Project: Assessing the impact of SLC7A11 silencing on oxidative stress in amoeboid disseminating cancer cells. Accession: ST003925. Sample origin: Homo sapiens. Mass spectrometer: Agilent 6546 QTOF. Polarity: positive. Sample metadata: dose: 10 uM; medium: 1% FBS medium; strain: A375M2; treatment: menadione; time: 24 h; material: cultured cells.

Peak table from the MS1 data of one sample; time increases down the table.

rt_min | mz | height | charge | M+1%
15.16 | 1037.587 | 5.3e3 | - | -
15.17 | 1023.358 | 1.0e4 | 1 | 58
15.17 | 1037.573 | 9.9e3 | 1 | 57
15.17 | 323.301 | 6.9e3 | - | -
15.17 | 509.096 | 6.9e3 | - | -
15.17 | 1024.374 | 6.7e3 | - | -
15.19 | 539.148 | 1.4e4 | 1 | 31
15.19 | 472.189 | 9.6e3 | 1 | 39
15.19 | 359.235 | 5.5e3 | - | -
15.21 | 339.174 | 5.4e3 | - | -
15.22 | 339.132 | 8.7e3 | - | -
15.22 | 451.225 | 6.3e3 | - | -
15.22 | 317.150 | 6.2e3 | - | -
15.24 | 353.385 | 8.1e3 | - | -
15.32 | 466.236 | 2.0e4 | 1 | 29
15.32 | 250.175 | 1.6e4 | - | -
15.32 | 358.224 | 9.5e3 | - | -
15.32 | 472.190 | 8.3e3 | - | -
15.32 | 485.230 | 8.2e3 | 1 | 27
15.34 | 397.179 | 2.9e4 | 1 | 28
15.34 | 733.273 | 9.0e3 | 1 | 40
15.34 | 200.235 | 8.1e3 | - | -
15.34 | 310.268 | 7.3e3 | - | -
15.36 | 249.154 | 5.9e3 | - | -
15.37 | 414.328 | 2.0e4 | 1 | 22
15.37 | 441.205 | 1.9e4 | 1 | 27
15.37 | 244.261 | 1.6e4 | 1 | 19
15.37 | 425.167 | 8.1e3 | - | -
15.37 | 254.245 | 5.7e3 | - | -
15.37 | 423.230 | 5.3e3 | - | -
15.39 | 332.327 | 8.0e3 | - | -
15.41 | 227.123 | 1.4e4 | - | -
15.41 | 327.128 | 1.4e4 | 1 | 23
15.41 | 353.152 | 6.6e3 | - | -
15.42 | 436.153 | 9.3e3 | 1 | 30
15.44 | 211.142 | 3.0e4 | 1 | 14
15.44 | 471.215 | 1.3e4 | 1 | 34
15.44 | 293.144 | 1.1e4 | - | -
15.46 | 301.072 | 1.7e4 | 1 | 25
15.46 | 263.233 | 5.8e3 | - | -
15.46 | 216.045 | 5.6e3 | - | -
15.47 | 320.201 | 1.3e4 | 1 | 29
15.47 | 279.090 | 6.5e3 | - | -
15.51 | 426.159 | 1.9e4 | 1 | 27
15.54 | 220.932 | 7.3e3 | - | -
15.58 | 310.268 | 9.4e3 | - | -
15.59 | 475.387 | 6.5e3 | - | -
15.61 | 829.270 | 7.3e3 | 1 | 50
15.61 | 1038.493 | 6.8e3 | 1 | 70
15.61 | 390.331 | 6.3e3 | 1 | 35
15.63 | 1162.621 | 2.8e4 | 1 | 74
15.63 | 649.273 | 2.6e4 | - | -
15.63 | 626.239 | 2.1e4 | 1 | 42
15.63 | 1178.614 | 1.5e4 | 1 | 73
15.63 | 765.298 | 6.8e3 | - | -
15.64 | 1076.399 | 7.2e3 | - | -
15.64 | 1078.304 | 6.9e3 | 1 | 67
15.68 | 453.072 | 2.6e4 | 1 | 31
15.68 | 367.132 | 1.4e4 | - | -
15.68 | 244.261 | 6.6e3 | - | -
15.71 | 383.064 | 2.5e4 | 1 | 31
15.71 | 547.237 | 9.9e3 | 1 | 32
15.71 | 897.480 | 7.3e3 | 1 | 50
15.73 | 881.491 | 2.5e4 | 1 | 60
15.73 | 628.339 | 9.3e3 | 1 | 42
15.73 | 332.597 | 5.6e3 | - | -
15.74 | 381.184 | 2.9e4 | 1 | 27
15.74 | 773.267 | 2.5e4 | 1 | 49
15.78 | 228.266 | 1.4e4 | - | -
15.78 | 387.318 | 1.0e4 | - | -
15.81 | 451.168 | 1.6e4 | 1 | 33
15.81 | 387.137 | 1.2e4 | 1 | 28
15.81 | 207.030 | 1.0e4 | - | -
15.81 | 223.061 | 7.8e3 | - | -
15.81 | 140.000 | 5.6e3 | - | -
15.81 | 357.380 | 5.3e3 | - | -
15.83 | 467.142 | 1.1e4 | - | -
15.83 | 280.261 | 7.3e3 | - | -
15.83 | 469.178 | 5.9e3 | - | -
15.84 | 555.370 | 5.3e3 | - | -
15.86 | 391.205 | 6.5e3 | - | -
15.89 | 611.240 | 2.3e4 | 1 | 34
15.89 | 627.213 | 8.3e3 | - | -
15.91 | 270.276 | 1.3e4 | - | -
15.91 | 789.242 | 8.1e3 | 1 | 47
15.96 | 272.256 | 1.3e4 | 1 | 21
15.96 | 367.090 | 8.5e3 | - | -
15.96 | 294.238 | 7.0e3 | - | -
15.96 | 453.205 | 5.8e3 | - | -
15.96 | 244.224 | 5.5e3 | - | -
15.98 | 372.239 | 1.4e4 | 1 | 35
15.98 | 342.388 | 5.5e3 | - | -
15.99 | 102.090 | 1.0e4 | - | -
15.99 | 389.180 | 7.0e3 | - | -
16.01 | 402.317 | 1.8e4 | 1 | 24
16.01 | 1162.622 | 1.5e4 | 1 | 70
16.01 | 363.295 | 6.1e3 | - | -
16.01 | 1178.610 | 5.8e3 | 1 | 73
16.01 | 322.344 | 5.6e3 | - | -
16.03 | 563.371 | 1.4e4 | - | -
16.03 | 296.181 | 6.7e3 | - | -
16.06 | 273.107 | 1.6e4 | 1 | 23
16.06 | 898.318 | 5.8e3 | - | -
16.08 | 326.375 | 2.0e4 | 1 | 24
16.09 | 277.250 | 2.6e4 | 1 | 23
16.09 | 410.370 | 1.9e4 | 1 | 20
16.09 | 551.206 | 5.4e3 | 1 | 48
16.11 | 341.385 | 1.4e4 | - | -
16.14 | 309.081 | 8.9e3 | - | -
16.14 | 291.232 | 7.2e3 | - | -
16.14 | 1287.666 | 6.4e3 | 1 | 71
16.14 | 626.240 | 6.0e3 | 1 | 54
16.16 | 751.286 | 7.9e3 | 1 | 51
16.19 | 270.276 | 2.4e4 | 1 | 22
16.19 | 538.247 | 1.7e4 | 1 | 30
16.19 | 555.380 | 6.8e3 | - | -
16.19 | 469.178 | 5.5e3 | - | -
16.21 | 265.102 | 2.9e4 | - | -
16.23 | 380.323 | 9.5e3 | - | -
16.24 | 455.220 | 2.4e4 | 1 | 35
16.24 | 271.185 | 1.5e4 | 1 | 23
16.26 | 486.162 | 1.9e4 | 1 | 33
16.26 | 317.150 | 1.7e4 | 1 | 23
16.26 | 118.085 | 7.1e3 | - | -
16.28 | 342.370 | 1.2e4 | 1 | 30
16.28 | 545.335 | 6.5e3 | - | -
16.29 | 417.278 | 7.0e3 | - | -
16.31 | 302.302 | 5.8e3 | - | -
16.33 | 340.354 | 1.1e4 | - | -
16.33 | 310.156 | 8.8e3 | 1 | 26
16.33 | 348.322 | 5.3e3 | - | -
16.34 | 329.313 | 5.5e3 | - | -
16.36 | 390.305 | 2.9e4 | 1 | 24
16.36 | 522.350 | 2.6e4 | 1 | 30
16.36 | 544.332 | 2.0e4 | - | -
16.36 | 351.297 | 8.8e3 | - | -
16.38 | 353.148 | 6.4e3 | - | -
16.38 | 590.450 | 5.9e3 | - | -
16.38 | 333.133 | 5.8e3 | - | -
16.38 | 331.166 | 5.3e3 | - | -
16.39 | 277.177 | 1.5e4 | 1 | 27
16.39 | 262.141 | 1.0e4 | - | -
16.41 | 339.151 | 2.1e4 | 1 | 20
16.41 | 342.370 | 1.4e4 | 1 | 30
16.41 | 313.318 | 5.9e3 | - | -
16.44 | 382.339 | 3.4e4 | 1 | 24
16.44 | 555.394 | 6.0e3 | - | -
16.46 | 664.196 | 1.2e4 | 1 | 38
16.48 | 469.157 | 1.2e4 | 1 | 32
16.48 | 301.253 | 8.0e3 | 1 | 32
16.56 | 282.276 | 5.7e3 | - | -
16.58 | 419.236 | 8.7e3 | - | -
16.58 | 474.255 | 7.6e3 | 1 | 34
16.58 | 418.300 | 7.5e3 | 1 | 34
16.59 | 342.370 | 1.6e4 | 1 | 25
16.59 | 409.143 | 9.4e3 | - | -
16.61 | 340.354 | 1.5e4 | - | -
16.61 | 489.299 | 6.8e3 | 1 | 33
16.63 | 554.368 | 2.1e4 | - | -
16.64 | 626.237 | 6.0e3 | 1 | 36
16.64 | 1162.622 | 5.5e3 | 1 | 70
16.66 | 769.297 | 2.4e4 | 1 | 47
16.66 | 524.366 | 1.6e4 | - | -
16.66 | 785.271 | 7.4e3 | 1 | 26
16.68 | 447.122 | 1.1e4 | - | -
16.68 | 429.075 | 6.3e3 | 1 | 33
16.69 | 388.091 | 1.3e4 | 1 | 35
16.69 | 762.392 | 7.5e3 | 1 | 65
16.71 | 886.519 | 1.0e4 | 1 | 54
16.71 | 555.377 | 9.2e3 | - | -
16.71 | 299.180 | 9.1e3 | - | -
16.71 | 348.323 | 7.6e3 | - | -
16.73 | 335.216 | 6.1e3 | - | -
16.74 | 546.348 | 1.5e4 | - | -
16.76 | 340.354 | 1.8e4 | 1 | 35
16.76 | 267.277 | 6.9e3 | - | -
16.78 | 316.318 | 2.2e4 | 1 | 26
16.79 | 282.276 | 1.5e4 | 1 | 26
16.79 | 445.179 | 8.4e3 | 1 | 25
16.79 | 619.194 | 6.7e3 | 1 | 44
16.79 | 300.287 | 5.6e3 | - | -
16.83 | 419.157 | 3.3e4 | 1 | 22
16.83 | 898.314 | 1.6e4 | 1 | 45
16.83 | 525.369 | 5.7e3 | - | -
16.83 | 899.330 | 5.3e3 | - | -
16.84 | 255.120 | 2.9e4 | 1 | 17
16.84 | 237.110 | 2.2e4 | 1 | 14
16.84 | 209.115 | 2.0e4 | - | -
16.84 | 349.131 | 1.1e4 | 1 | 24
16.84 | 293.067 | 8.9e3 | - | -
16.84 | 1068.786 | 6.5e3 | 1 | 61
16.84 | 349.139 | 5.8e3 | - | -
16.84 | 349.180 | 5.5e3 | - | -
16.86 | 403.196 | 1.9e4 | 1 | 36
16.86 | 917.596 | 7.9e3 | 1 | 69
16.86 | 590.455 | 5.8e3 | 1 | 42
16.86 | 420.172 | 5.4e3 | - | -
16.88 | 383.179 | 1.1e4 | 1 | 24
16.88 | 1067.784 | 1.1e4 | 1 | 78
16.88 | 232.110 | 1.0e4 | - | -
16.88 | 290.282 | 5.9e3 | - | -
16.89 | 515.278 | 2.5e4 | 1 | 25
16.89 | 342.370 | 2.2e4 | 1 | 23
16.89 | 1053.794 | 7.1e3 | - | -
16.91 | 540.391 | 6.5e3 | - | -
16.91 | 121.976 | 5.7e3 | - | -
16.93 | 554.368 | 2.6e4 | - | -
16.93 | 569.359 | 2.2e4 | 1 | 39
16.93 | 587.298 | 8.8e3 | 1 | 40
16.93 | 385.160 | 6.3e3 | - | -
16.94 | 340.354 | 2.4e4 | 1 | 26
16.94 | 374.323 | 2.1e4 | 1 | 28
16.94 | 288.919 | 7.4e3 | - | -
16.94 | 511.247 | 6.1e3 | 1 | 45
16.96 | 453.202 | 5.4e3 | - | -
16.98 | 453.185 | 3.3e4 | 1 | 30
16.98 | 519.170 | 8.3e3 | 1 | 34
16.98 | 469.158 | 7.3e3 | 1 | 38
16.99 | 365.311 | 2.1e4 | 1 | 24
16.99 | 277.175 | 9.4e3 | 1 | 25
17.01 | 789.242 | 1.6e4 | 1 | 53
17.01 | 371.323 | 9.4e3 | 1 | 37
17.01 | 316.318 | 8.3e3 | - | -
17.01 | 393.305 | 7.6e3 | - | -
17.01 | 349.181 | 6.2e3 | - | -
17.01 | 537.204 | 5.8e3 | 1 | 36
17.01 | 879.709 | 5.3e3 | 1 | 49
17.03 | 449.145 | 2.0e4 | 1 | 34
17.03 | 372.308 | 8.7e3 | - | -
17.03 | 268.261 | 5.7e3 | - | -
17.03 | 492.421 | 5.6e3 | - | -
17.06 | 493.371 | 8.4e3 | 1 | 37
17.09 | 513.263 | 1.1e4 | 1 | 26
17.09 | 1068.793 | 5.6e3 | - | -
17.09 | 416.349 | 5.5e3 | - | -
17.11 | 380.253 | 1.6e4 | 1 | 27
17.11 | 402.234 | 1.2e4 | 1 | 28
17.11 | 456.195 | 8.1e3 | 1 | 37
17.13 | 1051.791 | 1.9e4 | 1 | 68
17.13 | 258.277 | 1.9e4 | 1 | 23
17.13 | 264.266 | 9.6e3 | - | -
17.14 | 554.368 | 2.8e4 | 1 | 36
17.14 | 555.366 | 1.3e4 | - | -
17.16 | 319.055 | 1.8e4 | 1 | 17
17.16 | 943.652 | 7.2e3 | 1 | 70
17.18 | 507.194 | 1.1e4 | 1 | 33
17.21 | 256.298 | 1.0e4 | - | -
17.21 | 315.154 | 5.4e3 | - | -
17.23 | 342.370 | 3.5e4 | 1 | 22
17.24 | 967.583 | 2.0e4 | 1 | 51
17.24 | 460.266 | 1.9e4 | 1 | 34
17.24 | 432.235 | 5.8e3 | 1 | 45
17.26 | 119.084 | 1.9e4 | - | -
17.26 | 135.079 | 7.7e3 | - | -
17.28 | 293.293 | 7.0e3 | - | -
17.29 | 285.104 | 5.4e3 | - | -
17.31 | 391.326 | 8.4e3 | 1 | 24
17.31 | 562.463 | 6.9e3 | - | -
17.33 | 617.243 | 1.8e4 | - | -
17.33 | 359.143 | 1.3e4 | 1 | 25
17.33 | 474.411 | 1.2e4 | 1 | 32
17.33 | 475.320 | 1.0e4 | 1 | 30
17.33 | 103.954 | 1.0e4 | - | -
17.34 | 340.354 | 2.7e4 | 1 | 32
17.34 | 256.261 | 9.8e3 | - | -
17.34 | 340.372 | 5.5e3 | - | -
17.34 | 527.185 | 5.3e3 | - | -
17.36 | 329.133 | 1.5e4 | 1 | 25
17.36 | 518.437 | 9.9e3 | 1 | 36
17.36 | 327.175 | 5.9e3 | - | -
17.36 | 898.316 | 5.5e3 | 1 | 56
17.38 | 555.370 | 1.1e4 | 1 | 26
17.38 | 618.245 | 7.3e3 | 1 | 28
17.38 | 113.059 | 6.1e3 | - | -
17.38 | 399.304 | 5.8e3 | - | -
17.39 | 395.164 | 3.2e4 | 1 | 26
17.39 | 409.339 | 1.4e4 | 1 | 30
17.39 | 429.185 | 6.2e3 | 1 | 30
17.41 | 393.149 | 1.0e4 | 1 | 20
17.43 | 433.339 | 1.4e4 | 1 | 44
17.43 | 135.079 | 1.2e4 | - | -
17.43 | 555.386 | 1.0e4 | - | -
17.43 | 367.163 | 6.5e3 | - | -
17.44 | 241.141 | 2.0e4 | 1 | 17
17.44 | 269.136 | 1.3e4 | - | -
17.44 | 331.165 | 1.2e4 | 1 | 26
17.44 | 107.084 | 1.2e4 | - | -
17.44 | 339.151 | 1.0e4 | - | -
17.44 | 181.121 | 9.8e3 | - | -
17.44 | 163.074 | 9.5e3 | - | -
17.44 | 209.115 | 8.6e3 | - | -
17.49 | 468.305 | 1.4e4 | 1 | 28
17.49 | 490.286 | 1.4e4 | 1 | 31
17.49 | 547.342 | 6.1e3 | 1 | 33
17.51 | 409.180 | 2.8e4 | 1 | 25
17.51 | 104.106 | 2.0e4 | - | -
17.51 | 417.140 | 2.0e4 | 1 | 32
17.51 | 305.281 | 1.2e4 | - | -
17.53 | 325.093 | 5.4e3 | - | -
17.54 | 555.365 | 1.3e4 | - | -
17.54 | 482.357 | 1.2e4 | 1 | 32
17.54 | 963.496 | 1.1e4 | 1 | 56
17.54 | 504.338 | 1.0e4 | - | -
17.54 | 194.116 | 9.4e3 | - | -
17.54 | 351.175 | 8.7e3 | - | -
17.54 | 493.245 | 7.9e3 | 2 | 68
17.56 | 493.239 | 5.6e3 | 2 | 95
17.58 | 343.148 | 9.0e3 | 1 | 24
17.58 | 335.216 | 8.0e3 | 1 | 29
17.61 | 307.074 | 1.2e4 | - | -
17.63 | 827.464 | 1.0e4 | 1 | 67
17.63 | 471.230 | 8.7e3 | 2 | 55
17.63 | 449.145 | 8.5e3 | 1 | 30
17.63 | 285.091 | 6.6e3 | - | -
17.64 | 318.313 | 1.4e4 | 1 | 28
17.64 | 647.386 | 1.2e4 | 1 | 48
17.64 | 913.545 | 1.0e4 | 1 | 61
17.64 | 235.131 | 8.9e3 | - | -
17.64 | 771.514 | 8.3e3 | 1 | 61
17.66 | 281.293 | 1.5e4 | 1 | 28
17.66 | 789.418 | 1.3e4 | 1 | 57
17.66 | 427.169 | 8.3e3 | 1 | 39
17.66 | 377.164 | 6.5e3 | - | -
17.66 | 415.119 | 6.2e3 | - | -
17.66 | 273.086 | 5.6e3 | - | -
17.68 | 555.374 | 1.4e4 | - | -
17.68 | 371.143 | 7.2e3 | - | -
17.68 | 105.953 | 5.8e3 | - | -
17.73 | 451.190 | 1.5e4 | 1 | 31
17.73 | 299.100 | 1.2e4 | - | -
17.74 | 555.365 | 1.7e4 | - | -
17.74 | 423.195 | 1.2e4 | 1 | 25
17.74 | 249.107 | 1.1e4 | 1 | 19
17.74 | 307.221 | 6.5e3 | - | -
17.74 | 357.164 | 6.2e3 | - | -
17.76 | 539.205 | 2.5e4 | 1 | 26
17.76 | 342.370 | 1.4e4 | 1 | 23
17.78 | 315.154 | 1.1e4 | 1 | 23
17.78 | 310.233 | 9.6e3 | - | -
17.79 | 417.278 | 5.7e3 | - | -
17.81 | 682.349 | 7.3e3 | 1 | 53
17.83 | 407.164 | 1.7e4 | 1 | 21
17.83 | 944.659 | 1.4e4 | 1 | 36
17.83 | 555.392 | 1.3e4 | - | -
17.83 | 373.252 | 5.8e3 | - | -
17.84 | 555.383 | 1.5e4 | - | -
17.84 | 285.201 | 8.1e3 | - | -
17.86 | 329.227 | 7.4e3 | - | -
17.86 | 363.139 | 5.3e3 | - | -
17.91 | 317.103 | 6.7e3 | - | -
17.93 | 583.266 | 7.7e3 | 1 | 29
17.93 | 337.232 | 7.4e3 | 1 | 31
17.93 | 827.463 | 6.3e3 | 1 | 64
17.94 | 437.190 | 3.5e4 | 1 | 35
17.94 | 453.164 | 1.6e4 | 1 | 38
17.94 | 507.216 | 7.8e3 | - | -
17.96 | 493.162 | 6.6e3 | - | -
17.98 | 493.243 | 1.3e4 | 2 | 41
17.98 | 457.150 | 7.7e3 | 1 | 28
17.98 | 821.513 | 7.3e3 | - | -
17.99 | 963.497 | 2.8e4 | 1 | 57
17.99 | 300.287 | 5.8e3 | - | -
18.01 | 556.366 | 5.5e3 | - | -
18.03 | 539.241 | 1.9e4 | 1 | 45
18.03 | 820.514 | 1.5e4 | - | -
18.03 | 385.340 | 9.0e3 | 1 | 38
18.03 | 425.284 | 6.1e3 | - | -
18.03 | 249.180 | 5.6e3 | - | -
18.04 | 381.258 | 1.2e4 | 1 | 38
18.04 | 935.444 | 8.5e3 | 1 | 50
18.04 | 471.229 | 7.2e3 | 2 | 55
18.04 | 367.128 | 5.7e3 | - | -
18.06 | 268.298 | 8.5e3 | - | -
18.08 | 478.318 | 3.0e4 | 1 | 31
18.08 | 520.248 | 1.3e4 | 1 | 36
18.08 | 448.249 | 5.8e3 | - | -
18.08 | 385.270 | 5.5e3 | - | -
18.08 | 806.568 | 5.5e3 | - | -
18.09 | 526.288 | 1.9e4 | 1 | 41
18.09 | 548.270 | 1.9e4 | 1 | 35
18.09 | 451.169 | 1.3e4 | - | -
18.09 | 570.252 | 8.9e3 | 1 | 42
18.09 | 469.180 | 6.2e3 | 1 | 31
18.11 | 516.302 | 1.2e4 | 1 | 39
18.11 | 312.360 | 1.2e4 | - | -
18.11 | 494.320 | 8.4e3 | 1 | 43
18.11 | 945.660 | 6.1e3 | - | -
18.16 | 365.112 | 8.5e3 | - | -
18.16 | 879.513 | 8.3e3 | 1 | 59
18.16 | 303.153 | 7.5e3 | - | -
18.16 | 383.121 | 6.0e3 | - | -
18.18 | 283.261 | 1.1e4 | 1 | 25
18.18 | 773.396 | 9.0e3 | 1 | 67
18.19 | 601.249 | 2.8e4 | 1 | 32
18.21 | 337.102 | 1.4e4 | 1 | 29
18.21 | 427.386 | 8.3e3 | - | -
18.21 | 340.355 | 6.1e3 | - | -
18.21 | 357.143 | 5.6e3 | - | -
18.23 | 502.289 | 3.4e4 | 1 | 29
18.23 | 167.069 | 2.5e4 | 1 | 11
